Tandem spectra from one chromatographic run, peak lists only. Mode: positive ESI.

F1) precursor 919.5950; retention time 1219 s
```text
919.5958 <100>
917.6064 <4>
916.6017 <2>
```

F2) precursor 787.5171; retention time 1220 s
```text
787.5176 <100>
242.9259 <1>
226.9510 <1>
```

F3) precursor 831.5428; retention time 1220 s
```text
831.5435 <100>
829.5654 <1>
226.9522 <1>
90.9771 <1>
```

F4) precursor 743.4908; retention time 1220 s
```text
743.4901 <100>
265.9623 <2>
226.9513 <2>
90.9769 <1>
```

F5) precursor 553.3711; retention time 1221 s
```text
553.3708 <100>
551.3571 <3>
486.3624 <3>
485.3604 <14>
226.9507 <3>
```

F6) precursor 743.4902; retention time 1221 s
```text
743.4902 <100>
265.9624 <1>
226.9523 <1>
90.9768 <1>
```

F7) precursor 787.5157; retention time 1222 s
```text
787.5168 <100>
785.5370 <1>
242.9264 <1>
226.9518 <1>
```

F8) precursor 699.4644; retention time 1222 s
```text
699.4642 <100>
362.9258 <2>
226.9513 <8>
90.9770 <2>
```

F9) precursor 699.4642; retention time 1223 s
```text
699.4641 <100>
362.9269 <2>
226.9515 <7>
90.9762 <2>
```

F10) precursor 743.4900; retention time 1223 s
```text
743.4907 <100>
265.9621 <2>
226.9505 <2>
90.9766 <1>
```

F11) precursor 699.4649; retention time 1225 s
```text
699.4648 <100>
226.9515 <10>
90.9766 <4>
```

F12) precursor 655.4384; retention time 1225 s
```text
655.9162 <2>
655.4389 <100>
```

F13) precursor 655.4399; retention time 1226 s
```text
655.4392 <100>
653.4183 <2>
226.9504 <3>
```

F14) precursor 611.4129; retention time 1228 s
```text
611.4125 <100>
609.8912 <9>
609.3904 <6>
```

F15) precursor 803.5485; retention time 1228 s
```text
803.5499 <100>
226.9522 <5>
90.9768 <7>
```

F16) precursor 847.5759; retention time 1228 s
```text
847.5750 <100>
226.9510 <5>
```

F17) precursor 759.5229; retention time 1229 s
```text
759.5230 <100>
226.9512 <5>
90.9768 <2>
```

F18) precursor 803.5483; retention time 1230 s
```text
803.5485 <100>
226.9518 <5>
```

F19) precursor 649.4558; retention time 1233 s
```text
649.4569 <100>
309.2788 <9>
242.9249 <3>
226.9517 <4>
90.9762 <2>
```

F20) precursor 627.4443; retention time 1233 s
```text
627.4446 <100>
226.9519 <3>
```

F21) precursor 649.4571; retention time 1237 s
```text
649.4575 <100>
309.2801 <4>
242.9253 <4>
90.9767 <3>
```

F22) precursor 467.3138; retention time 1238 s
```text
467.3121 <9>
412.2536 <22>
411.2504 <100>
265.9630 <7>
197.9751 <5>
129.9870 <8>
```

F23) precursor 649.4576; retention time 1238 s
```text
649.4573 <100>
242.9265 <3>
226.9526 <2>
```

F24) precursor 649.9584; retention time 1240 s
```text
649.9587 <100>
648.4506 <3>
613.4034 <3>
242.9256 <3>
226.9522 <3>
```

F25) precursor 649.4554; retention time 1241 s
```text
649.4561 <100>
649.3817 <7>
648.9466 <2>
648.4504 <3>
```

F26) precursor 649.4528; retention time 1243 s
```text
649.4559 <100>
649.3817 <2>
648.9481 <2>
```

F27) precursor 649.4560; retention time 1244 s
```text
649.4561 <100>
309.2797 <2>
242.9249 <2>
226.9515 <2>
```

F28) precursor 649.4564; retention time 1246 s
```text
649.4571 <100>
311.2930 <2>
242.9260 <2>
226.9509 <2>
```

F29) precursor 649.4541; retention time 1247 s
```text
649.4577 <100>
311.2942 <1>
242.9255 <2>
226.9518 <2>
```

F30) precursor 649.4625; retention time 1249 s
```text
649.4575 <100>
311.2949 <2>
309.2805 <2>
242.9266 <2>
226.9514 <2>
```

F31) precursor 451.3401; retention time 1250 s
```text
451.3393 <100>
413.2666 <22>
301.1403 <3>
```

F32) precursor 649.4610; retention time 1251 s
```text
649.4567 <100>
615.3877 <2>
309.2779 <1>
```

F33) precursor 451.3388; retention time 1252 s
```text
451.3401 <100>
413.2670 <53>
301.1410 <8>
```

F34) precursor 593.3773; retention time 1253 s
```text
593.3771 <100>
199.1327 <2>
```

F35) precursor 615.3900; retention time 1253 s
```text
615.3889 <100>
309.2797 <1>
199.1337 <2>
```

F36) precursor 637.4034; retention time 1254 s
```text
637.4024 <100>
571.3619 <2>
362.9268 <3>
309.2782 <4>
226.9518 <12>
199.1324 <2>
90.9763 <4>
```

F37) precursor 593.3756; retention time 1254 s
```text
593.3760 <100>
309.2790 <2>
199.1330 <2>
```

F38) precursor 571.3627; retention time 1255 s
```text
571.3621 <100>
540.3539 <2>
```

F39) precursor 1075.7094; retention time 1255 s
```text
1075.7097 <100>
903.5987 <2>
793.4550 <3>
226.9515 <2>
```

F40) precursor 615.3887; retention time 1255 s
```text
615.3898 <100>
613.4273 <2>
549.3491 <3>
199.1331 <2>
```

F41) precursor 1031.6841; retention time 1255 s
```text
1031.6847 <100>
1029.7095 <2>
749.4272 <1>
```

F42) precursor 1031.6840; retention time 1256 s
```text
1031.6836 <100>
1029.6975 <2>
749.4287 <1>
226.9514 <1>
```

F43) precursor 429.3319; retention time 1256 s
```text
429.3306 <100>
226.9517 <22>
158.9640 <21>
90.9765 <20>
```

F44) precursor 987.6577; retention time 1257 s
```text
987.6569 <100>
```

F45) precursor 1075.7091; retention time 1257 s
```text
1075.7094 <100>
1073.7061 <2>
793.4536 <3>
```

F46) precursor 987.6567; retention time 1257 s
```text
987.6571 <100>
985.6710 <1>
705.4013 <1>
226.9513 <1>
```

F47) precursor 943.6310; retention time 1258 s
```text
943.6323 <100>
226.9509 <1>
```

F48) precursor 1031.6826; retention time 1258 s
```text
1031.6838 <100>
1029.6975 <2>
```

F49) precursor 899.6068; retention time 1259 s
```text
899.6055 <100>
```

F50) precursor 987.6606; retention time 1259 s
```text
987.6584 <100>
985.6807 <2>
226.9515 <1>
```

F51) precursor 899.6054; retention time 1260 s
```text
899.6058 <100>
```

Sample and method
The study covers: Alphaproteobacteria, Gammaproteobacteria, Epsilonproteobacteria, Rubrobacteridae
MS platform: maXis
Study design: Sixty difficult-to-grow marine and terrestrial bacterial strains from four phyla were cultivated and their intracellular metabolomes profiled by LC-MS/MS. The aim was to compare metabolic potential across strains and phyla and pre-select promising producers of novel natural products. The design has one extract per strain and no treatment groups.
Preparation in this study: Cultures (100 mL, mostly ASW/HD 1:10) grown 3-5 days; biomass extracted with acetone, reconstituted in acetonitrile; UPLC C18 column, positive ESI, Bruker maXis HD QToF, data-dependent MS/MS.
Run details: material: bacterial cells; method: C18 reversed phase, positive ESI, maXis QToF; extract: acetone extract of biomass
Project: A metabolomics toolbox to assess and compare the metabolic potential of unexplored recalcitrant bacteria
